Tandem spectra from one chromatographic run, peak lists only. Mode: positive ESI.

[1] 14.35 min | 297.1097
85.101 = 4
109.101 = 4
129.070 = 5
157.102 = 5
181.102 = 4
197.072 = 4
207.053 = 4
209.072 = 4
210.032 = 12
223.051 = 100
224.052 = 9
225.067 = 7
235.087 = 10
241.062 = 37
242.065 = 6
249.065 = 16
250.069 = 4
251.081 = 9
257.248 = 6
267.077 = 8
277.062 = 48
277.190 = 5
278.066 = 12
279.077 = 9
280.079 = 4
291.090 = 4
295.264 = 8
297.110 = 35

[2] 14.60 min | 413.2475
117.055 = 12
131.002 = 4
169.081 = 4
173.013 = 4
188.089 = 5
191.023 = 13
197.094 = 16
208.105 = 3
215.113 = 3
218.100 = 3
223.050 = 8
224.118 = 5
227.165 = 12
233.034 = 4
245.070 = 3
245.141 = 6
245.175 = 3
259.122 = 11
265.060 = 3
282.160 = 100
283.163 = 6
284.156 = 2
287.080 = 4
301.133 = 9
319.143 = 3
361.154 = 7
401.186 = 7

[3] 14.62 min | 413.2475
117.055 = 12
131.002 = 3
169.081 = 7
173.013 = 6
188.089 = 5
191.023 = 11
197.094 = 15
218.100 = 2
223.049 = 6
224.118 = 4
227.165 = 9
233.034 = 3
245.070 = 2
245.141 = 5
245.175 = 3
259.122 = 9
265.060 = 3
282.160 = 100
283.162 = 7
284.156 = 2
287.081 = 2
301.133 = 6
361.155 = 4
401.186 = 5

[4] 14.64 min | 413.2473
117.055 = 11
131.002 = 3
160.076 = 2
169.081 = 10
173.013 = 5
188.089 = 5
191.023 = 10
197.094 = 14
223.050 = 6
224.118 = 3
227.165 = 8
233.034 = 3
245.141 = 5
245.176 = 2
259.122 = 8
265.060 = 3
282.160 = 100
283.163 = 7
284.157 = 2
287.081 = 2
301.133 = 6
361.154 = 4
401.186 = 4

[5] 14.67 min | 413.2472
117.055 = 12
131.002 = 3
151.071 = 2
160.076 = 2
169.081 = 12
173.013 = 6
188.089 = 4
191.023 = 10
197.094 = 14
218.100 = 2
223.050 = 6
224.118 = 3
227.165 = 8
233.034 = 3
245.141 = 5
245.176 = 2
259.122 = 8
265.060 = 3
282.160 = 100
283.163 = 7
284.156 = 2
301.133 = 6
361.155 = 3
401.185 = 4

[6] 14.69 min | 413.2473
117.055 = 13
131.002 = 3
169.081 = 10
173.013 = 6
188.089 = 4
191.023 = 10
197.094 = 15
223.049 = 5
224.118 = 3
227.165 = 8
233.034 = 3
245.141 = 5
245.176 = 3
259.123 = 8
265.060 = 3
282.160 = 100
283.163 = 6
284.156 = 2
301.133 = 6
361.154 = 4
401.186 = 4

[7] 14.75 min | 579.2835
89.060 = 4
117.055 = 6
205.988 = 10
227.165 = 4
232.003 = 4
243.145 = 3
245.175 = 4
259.064 = 3
262.014 = 4
273.081 = 62
274.084 = 9
275.095 = 11
275.113 = 5
277.075 = 7
280.026 = 6
285.168 = 4
291.091 = 100
292.095 = 17
295.086 = 4
301.141 = 23
302.145 = 5
317.107 = 21
318.110 = 3
319.139 = 3
321.132 = 6
335.117 = 56
336.121 = 10
353.128 = 4

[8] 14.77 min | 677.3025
89.060 = 5
133.086 = 4
173.013 = 5
191.023 = 9
245.175 = 2
259.123 = 8
265.061 = 3
285.167 = 5
301.133 = 33
302.137 = 4
307.070 = 3
319.144 = 17
321.140 = 25
322.143 = 4
339.150 = 17
340.153 = 3
413.269 = 2
415.126 = 100
416.129 = 16
417.131 = 3
433.137 = 14

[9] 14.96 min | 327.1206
88.077 = 8
98.060 = 9
105.071 = 10
130.066 = 10
185.072 = 15
190.032 = 7
207.056 = 9
217.098 = 16
222.079 = 16
223.050 = 9
235.087 = 9
240.993 = 8
248.060 = 11
249.066 = 7
250.075 = 11
261.169 = 8
263.083 = 14
263.906 = 11
265.098 = 13
266.070 = 7
276.053 = 14
279.180 = 10
294.063 = 11
295.096 = 17
307.107 = 7
309.087 = 10
315.051 = 8
327.121 = 100

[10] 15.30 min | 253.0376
193.017 = 100
194.020 = 11
195.014 = 24
196.017 = 2
223.088 = 4
239.046 = 4
251.082 = 12

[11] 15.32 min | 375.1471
70.065 = 4
83.086 = 4
86.096 = 13
109.100 = 4
131.002 = 4
199.983 = 4
223.052 = 4
235.087 = 5
242.990 = 9
245.085 = 4
248.122 = 5
249.066 = 5
253.197 = 7
262.109 = 5
275.124 = 4
283.028 = 7
283.101 = 20
284.104 = 9
299.095 = 5
301.112 = 100
302.115 = 11
313.108 = 9
313.208 = 4
317.106 = 6
319.123 = 10
319.144 = 4
331.084 = 5
373.227 = 7

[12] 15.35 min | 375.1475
86.097 = 6
95.087 = 5
131.002 = 6
149.012 = 4
221.070 = 4
240.993 = 5
242.991 = 12
245.084 = 6
247.053 = 6
247.122 = 8
249.071 = 7
274.134 = 8
277.214 = 4
283.026 = 6
283.101 = 21
285.029 = 5
289.081 = 4
301.112 = 100
302.114 = 14
303.118 = 4
313.106 = 7
313.204 = 5
315.089 = 4
319.123 = 15
331.118 = 5
339.234 = 4
373.160 = 5
373.229 = 7

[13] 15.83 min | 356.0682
179.061 = 7
181.077 = 6
207.056 = 100
208.059 = 16
219.024 = 35
220.027 = 4
225.066 = 41
226.070 = 6
237.034 = 37
238.037 = 6
244.040 = 4
250.074 = 3
253.045 = 37
254.049 = 3
255.045 = 40
256.048 = 4
263.014 = 8
273.055 = 21
274.059 = 3
281.024 = 9
299.035 = 12
317.045 = 7

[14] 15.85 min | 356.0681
179.061 = 7
181.076 = 5
207.056 = 100
208.059 = 15
219.024 = 37
220.027 = 5
225.066 = 43
226.070 = 7
237.034 = 38
238.037 = 5
244.040 = 3
250.074 = 5
251.082 = 3
253.045 = 36
254.049 = 2
255.044 = 39
256.048 = 5
263.013 = 8
273.055 = 23
274.058 = 3
281.024 = 9
299.035 = 12
300.037 = 2
317.045 = 7

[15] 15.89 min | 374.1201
112.992 = 6
131.001 = 13
134.060 = 5
149.013 = 8
179.062 = 8
199.102 = 4
207.056 = 100
208.060 = 12
223.051 = 20
224.054 = 5
225.067 = 100
226.069 = 17
240.975 = 4
241.062 = 20
242.064 = 4
243.128 = 5
271.005 = 6
297.082 = 3
299.118 = 3
301.032 = 3
314.092 = 7
315.090 = 9
332.104 = 6
333.103 = 4
355.061 = 3
356.104 = 12
357.107 = 5
372.209 = 6

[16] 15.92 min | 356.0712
179.061 = 8
181.077 = 5
207.056 = 100
208.059 = 15
219.023 = 32
220.026 = 3
225.066 = 46
226.070 = 6
237.034 = 35
238.037 = 4
244.041 = 2
250.074 = 4
251.083 = 2
253.045 = 16
255.045 = 42
256.047 = 5
263.014 = 7
273.055 = 22
274.059 = 3
275.059 = 2
281.024 = 7
299.035 = 11
317.045 = 7

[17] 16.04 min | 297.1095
84.960 = 6
169.054 = 20
179.061 = 8
187.065 = 22
197.073 = 5
205.075 = 49
207.055 = 26
223.051 = 100
223.087 = 27
224.054 = 10
225.066 = 8
229.055 = 5
233.071 = 7
235.019 = 9
237.067 = 8
241.061 = 39
249.030 = 11
251.081 = 8
253.029 = 16
261.067 = 20
267.041 = 25
271.039 = 27
273.045 = 6
275.059 = 8
279.077 = 52
280.080 = 9
295.263 = 9
297.111 = 88

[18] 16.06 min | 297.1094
84.960 = 6
169.054 = 5
179.060 = 6
187.065 = 6
197.071 = 10
205.075 = 15
207.055 = 5
209.072 = 4
223.051 = 100
223.086 = 17
224.054 = 12
235.019 = 10
235.050 = 4
237.068 = 5
241.061 = 44
242.066 = 6
253.029 = 23
261.066 = 13
267.041 = 16
271.040 = 29
279.011 = 5
279.078 = 35
280.082 = 5
280.264 = 5
287.060 = 6
289.051 = 4
295.265 = 5
297.111 = 85

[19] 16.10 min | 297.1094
84.960 = 4
169.054 = 4
187.067 = 4
197.072 = 11
205.074 = 6
209.071 = 7
223.051 = 100
223.087 = 5
224.054 = 8
235.018 = 12
235.085 = 3
237.066 = 6
241.061 = 57
242.065 = 4
249.028 = 3
251.081 = 6
253.029 = 25
261.066 = 12
267.041 = 5
271.040 = 36
273.072 = 3
279.010 = 8
279.077 = 33
280.081 = 8
280.265 = 5
289.050 = 7
295.267 = 4
297.111 = 81

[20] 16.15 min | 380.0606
223.051 = 100
224.054 = 14
235.018 = 12
241.061 = 70
242.065 = 10
253.029 = 18
254.032 = 2
267.994 = 3
271.039 = 19
272.043 = 2
279.008 = 17
280.011 = 3
286.005 = 2
289.050 = 3
297.019 = 20
298.022 = 3
304.015 = 4
313.999 = 3
315.030 = 40
316.033 = 6
333.040 = 13
334.044 = 2

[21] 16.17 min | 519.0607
207.056 = 5
223.051 = 99
224.054 = 14
234.186 = 14
235.019 = 7
241.061 = 100
242.064 = 17
253.029 = 11
263.044 = 7
271.039 = 13
279.009 = 8
279.158 = 9
279.207 = 8
281.116 = 10
283.132 = 6
283.152 = 6
297.019 = 13
297.111 = 14
313.075 = 6
315.029 = 30
316.034 = 5
331.087 = 15
333.040 = 10
333.100 = 6
342.160 = 9
371.055 = 11
477.106 = 5
505.074 = 5

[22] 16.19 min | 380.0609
223.051 = 100
224.054 = 16
235.019 = 13
241.061 = 71
242.065 = 10
253.029 = 16
254.032 = 2
267.994 = 3
271.040 = 19
272.043 = 2
279.008 = 16
280.012 = 2
286.004 = 3
289.051 = 3
297.019 = 17
298.022 = 3
304.015 = 5
313.999 = 3
315.030 = 43
316.033 = 7
333.040 = 15
334.044 = 3
357.990 = 2

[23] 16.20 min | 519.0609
136.062 = 6
207.056 = 6
223.051 = 100
224.054 = 16
234.186 = 8
235.019 = 9
241.061 = 95
242.064 = 17
253.029 = 11
263.043 = 6
271.040 = 12
279.009 = 11
279.157 = 8
281.116 = 10
283.131 = 6
283.152 = 8
297.019 = 13
297.110 = 12
313.075 = 6
315.030 = 33
315.091 = 5
331.085 = 9
333.040 = 11
333.102 = 7
342.160 = 6
371.056 = 12
493.084 = 5
505.074 = 7

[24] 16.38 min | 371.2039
83.085 = 2
131.002 = 2
149.013 = 2
151.033 = 3
179.063 = 2
183.100 = 3
207.056 = 5
211.095 = 43
212.098 = 4
221.155 = 9
223.052 = 10
223.087 = 3
225.067 = 2
239.126 = 10
241.060 = 6
253.028 = 3
262.062 = 3
267.156 = 8
271.043 = 3
277.074 = 3
283.119 = 5
299.097 = 10
301.130 = 3
315.030 = 2
317.106 = 4
353.251 = 2
356.140 = 5
371.205 = 100

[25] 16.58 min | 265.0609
143.086 = 3
191.059 = 4
195.149 = 4
205.076 = 4
206.084 = 31
207.088 = 6
208.101 = 2
219.057 = 4
219.093 = 3
220.100 = 16
221.108 = 100
222.111 = 11
231.093 = 2
234.080 = 28
235.084 = 4
247.051 = 11
248.095 = 7
249.103 = 82
250.107 = 9
261.097 = 2
265.061 = 5

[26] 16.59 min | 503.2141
223.051 = 48
225.067 = 21
226.074 = 15
235.051 = 19
237.066 = 16
241.061 = 20
243.088 = 33
243.097 = 34
251.082 = 16
261.097 = 55
262.099 = 15
265.120 = 25
279.108 = 75
280.110 = 20
283.092 = 15
283.131 = 46
309.103 = 17
321.103 = 15
335.118 = 16
393.160 = 20
409.154 = 14
410.163 = 60
411.171 = 100
412.175 = 23
423.209 = 16
449.187 = 35
467.198 = 20
485.208 = 33

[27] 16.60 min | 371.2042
81.070 = 1
86.097 = 4
91.054 = 1
127.037 = 4
137.060 = 1
149.013 = 1
207.057 = 2
223.050 = 2
223.088 = 4
225.129 = 1
259.065 = 4
263.075 = 1
265.061 = 1
267.157 = 41
268.160 = 6
277.076 = 7
279.108 = 2
281.082 = 2
283.118 = 6
284.123 = 1
285.134 = 1
295.085 = 3
299.095 = 5
300.100 = 1
301.129 = 2
317.105 = 3
333.101 = 1
371.205 = 100

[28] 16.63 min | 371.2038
69.070 = 1
86.097 = 4
91.054 = 1
95.086 = 1
127.037 = 4
131.002 = 2
149.012 = 2
207.056 = 1
220.113 = 2
223.049 = 1
223.087 = 2
225.065 = 1
250.075 = 2
259.065 = 2
267.157 = 44
268.161 = 5
269.164 = 2
277.077 = 2
278.002 = 1
281.085 = 1
283.119 = 2
284.121 = 1
285.137 = 1
295.087 = 3
299.095 = 2
301.130 = 1
327.179 = 1
371.205 = 100

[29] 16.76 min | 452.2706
69.070 = 3
117.055 = 11
119.018 = 4
131.002 = 3
147.031 = 3
173.012 = 5
173.083 = 4
182.034 = 8
182.089 = 6
191.023 = 9
201.096 = 6
208.086 = 4
210.102 = 25
223.050 = 5
245.105 = 56
246.108 = 3
253.181 = 10
265.060 = 3
285.138 = 12
299.170 = 3
308.175 = 100
308.677 = 36
309.178 = 9
327.149 = 11
387.171 = 4
427.201 = 2
437.187 = 3
441.217 = 3

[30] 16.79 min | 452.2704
117.055 = 10
119.018 = 3
131.002 = 3
147.031 = 3
173.013 = 5
173.083 = 3
182.034 = 8
182.089 = 5
191.023 = 9
201.008 = 2
201.097 = 5
208.086 = 4
210.102 = 26
223.049 = 6
245.105 = 55
246.107 = 3
253.180 = 10
265.059 = 3
271.191 = 3
285.138 = 11
308.175 = 100
308.677 = 36
309.178 = 9
310.173 = 3
327.149 = 10
345.159 = 2
387.169 = 3
441.217 = 2

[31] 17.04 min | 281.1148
74.931 = 3
81.070 = 3
84.081 = 3
93.070 = 2
143.086 = 6
155.086 = 3
194.085 = 5
198.078 = 8
209.072 = 4
222.080 = 12
223.087 = 9
233.072 = 2
234.186 = 100
235.189 = 21
236.192 = 3
238.180 = 2
240.089 = 3
247.048 = 2
251.083 = 4
265.062 = 9
281.115 = 8

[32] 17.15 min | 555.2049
279.070 = 3
281.116 = 15
297.081 = 64
297.110 = 3
298.084 = 12
299.126 = 8
315.091 = 100
316.094 = 18
317.097 = 2
333.101 = 3

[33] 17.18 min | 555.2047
279.071 = 3
281.115 = 17
282.119 = 3
297.081 = 67
297.111 = 3
298.084 = 13
299.126 = 5
315.091 = 100
316.094 = 19
317.096 = 3
333.101 = 3

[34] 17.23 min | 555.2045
199.113 = 2
279.070 = 3
281.116 = 25
282.120 = 4
297.081 = 61
297.110 = 4
298.084 = 11
299.086 = 2
299.125 = 5
310.178 = 3
315.091 = 100
316.095 = 19
317.096 = 2
333.102 = 3

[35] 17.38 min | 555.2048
199.112 = 2
279.070 = 3
281.116 = 24
282.119 = 3
297.081 = 47
297.110 = 3
298.085 = 9
299.126 = 25
300.129 = 4
315.091 = 100
316.095 = 17
317.097 = 2
317.124 = 6
318.127 = 2
333.102 = 25
334.106 = 5
555.207 = 3

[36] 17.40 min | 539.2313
281.115 = 100
282.119 = 21
283.122 = 2
299.114 = 12
300.116 = 3
317.124 = 5
539.230 = 3

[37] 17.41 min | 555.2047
279.070 = 4
281.115 = 31
282.119 = 5
297.081 = 50
297.110 = 3
298.084 = 9
299.125 = 38
300.129 = 7
315.091 = 100
316.094 = 17
317.096 = 3
317.124 = 9
333.102 = 25
334.105 = 5
555.206 = 3

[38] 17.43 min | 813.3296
297.081 = 24
298.084 = 4
303.098 = 3
315.091 = 20
316.095 = 4
333.102 = 4
555.207 = 100
556.210 = 41
557.213 = 9
559.200 = 2

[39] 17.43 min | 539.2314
281.115 = 100
282.119 = 20
283.122 = 2
299.114 = 13
300.116 = 4
317.124 = 5
539.229 = 3

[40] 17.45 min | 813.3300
297.080 = 20
298.084 = 4
303.097 = 3
315.091 = 22
316.095 = 4
333.101 = 5
555.206 = 100
556.210 = 39
557.213 = 8

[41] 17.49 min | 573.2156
207.056 = 4
241.032 = 4
259.042 = 7
273.081 = 4
279.071 = 3
281.115 = 23
282.119 = 4
287.043 = 6
291.091 = 6
297.081 = 17
299.125 = 45
300.129 = 8
313.053 = 18
314.057 = 4
315.071 = 5
315.091 = 66
315.157 = 13
316.094 = 10
316.161 = 3
317.124 = 9
317.184 = 25
318.187 = 5
331.064 = 22
332.067 = 6
333.102 = 100
334.105 = 19
335.108 = 3
351.113 = 9

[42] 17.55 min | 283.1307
69.070 = 4
70.065 = 7
74.931 = 6
81.070 = 5
84.960 = 4
109.101 = 4
179.060 = 14
195.056 = 4
221.071 = 4
223.051 = 100
223.088 = 12
224.054 = 24
224.094 = 3
225.065 = 5
235.189 = 7
236.201 = 3
237.204 = 5
240.089 = 4
241.062 = 56
242.064 = 8
251.084 = 4
260.118 = 5
265.044 = 3
265.061 = 7
280.191 = 13
281.116 = 3
281.195 = 22
283.132 = 15

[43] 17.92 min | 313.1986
69.070 = 4
70.066 = 3
83.085 = 8
86.096 = 4
95.086 = 3
98.975 = 5
112.991 = 3
117.055 = 3
131.002 = 22
131.085 = 3
149.012 = 8
179.062 = 10
191.023 = 12
197.166 = 2
207.056 = 100
208.060 = 3
223.050 = 6
225.067 = 33
235.048 = 4
235.087 = 7
243.035 = 4
256.265 = 26
257.265 = 3
259.085 = 7
273.103 = 5
277.098 = 5
299.094 = 3
313.199 = 56

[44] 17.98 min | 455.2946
117.055 = 10
131.002 = 2
173.013 = 3
183.097 = 2
191.023 = 7
202.105 = 3
211.110 = 12
223.050 = 5
223.087 = 12
224.093 = 3
233.034 = 3
255.196 = 8
287.154 = 9
310.191 = 100
310.693 = 36
311.194 = 8
312.188 = 2
315.113 = 2
329.164 = 5
389.186 = 4
429.217 = 2
439.203 = 6
443.233 = 4

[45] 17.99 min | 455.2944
117.055 = 9
131.002 = 2
173.013 = 3
183.097 = 2
191.023 = 7
202.104 = 2
211.110 = 11
223.050 = 4
223.087 = 11
224.093 = 3
233.034 = 2
255.196 = 7
287.154 = 9
310.191 = 100
310.693 = 35
311.194 = 9
312.188 = 2
329.165 = 5
389.185 = 3
439.202 = 7
443.233 = 3

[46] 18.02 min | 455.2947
117.055 = 9
131.002 = 2
173.013 = 3
191.023 = 7
202.105 = 3
207.056 = 3
211.110 = 11
223.050 = 5
223.087 = 16
224.094 = 4
225.066 = 2
233.034 = 2
255.196 = 9
287.154 = 9
310.191 = 100
310.693 = 37
311.194 = 9
312.188 = 3
329.165 = 5
339.150 = 3
389.185 = 3
421.193 = 2
439.203 = 9
440.206 = 3
443.233 = 4

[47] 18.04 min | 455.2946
117.055 = 11
131.002 = 3
173.012 = 4
191.023 = 8
202.104 = 3
207.056 = 6
211.110 = 13
223.050 = 5
223.087 = 21
224.094 = 6
225.066 = 3
225.102 = 3
232.115 = 2
255.196 = 10
287.154 = 10
310.191 = 100
310.693 = 35
311.194 = 8
311.695 = 2
312.188 = 3
329.164 = 6
339.150 = 5
355.145 = 2
389.185 = 3
421.193 = 3
439.203 = 13
440.206 = 4
443.233 = 4

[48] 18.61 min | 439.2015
181.076 = 3
197.071 = 5
207.055 = 4
223.087 = 5
225.102 = 3
249.103 = 8
268.100 = 46
269.107 = 38
270.111 = 7
275.080 = 4
281.107 = 5
282.115 = 5
283.124 = 6
337.134 = 71
338.139 = 21
339.147 = 5
351.150 = 9
352.155 = 4
369.161 = 35
370.167 = 15
371.172 = 5
381.160 = 4
393.197 = 5
403.183 = 5
421.192 = 23
422.196 = 7
423.206 = 5
439.203 = 100

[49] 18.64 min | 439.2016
197.072 = 14
197.132 = 6
207.118 = 6
221.108 = 6
249.103 = 14
268.100 = 42
269.108 = 41
270.112 = 8
275.080 = 7
281.107 = 9
282.116 = 8
283.122 = 6
337.134 = 70
338.138 = 21
339.148 = 9
351.150 = 11
353.165 = 8
369.160 = 37
370.167 = 19
371.174 = 8
381.161 = 5
393.199 = 6
403.180 = 5
421.192 = 22
422.195 = 6
423.208 = 33
424.211 = 9
439.203 = 100

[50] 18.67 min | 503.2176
179.061 = 5
207.056 = 100
208.059 = 17
223.051 = 3
225.066 = 42
226.070 = 7
235.087 = 2
239.082 = 4
441.181 = 2

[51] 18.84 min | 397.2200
70.065 = 5
71.050 = 3
107.049 = 6
119.070 = 3
149.060 = 7
163.111 = 4
183.064 = 21
183.115 = 4
207.055 = 3
219.175 = 15
220.178 = 4
233.070 = 4
235.088 = 5
236.093 = 3
237.148 = 7
239.082 = 5
267.124 = 83
268.126 = 10
323.187 = 10
324.189 = 4
331.143 = 3
333.103 = 3
335.120 = 5
336.090 = 3
337.099 = 18
338.102 = 3
351.114 = 5
397.221 = 100

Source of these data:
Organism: Pseudomonas aurantiaca
MS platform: maXis
Preparation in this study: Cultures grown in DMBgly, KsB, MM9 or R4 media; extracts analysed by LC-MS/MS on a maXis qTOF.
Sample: medium: KsB; strain: PB-St2
Study: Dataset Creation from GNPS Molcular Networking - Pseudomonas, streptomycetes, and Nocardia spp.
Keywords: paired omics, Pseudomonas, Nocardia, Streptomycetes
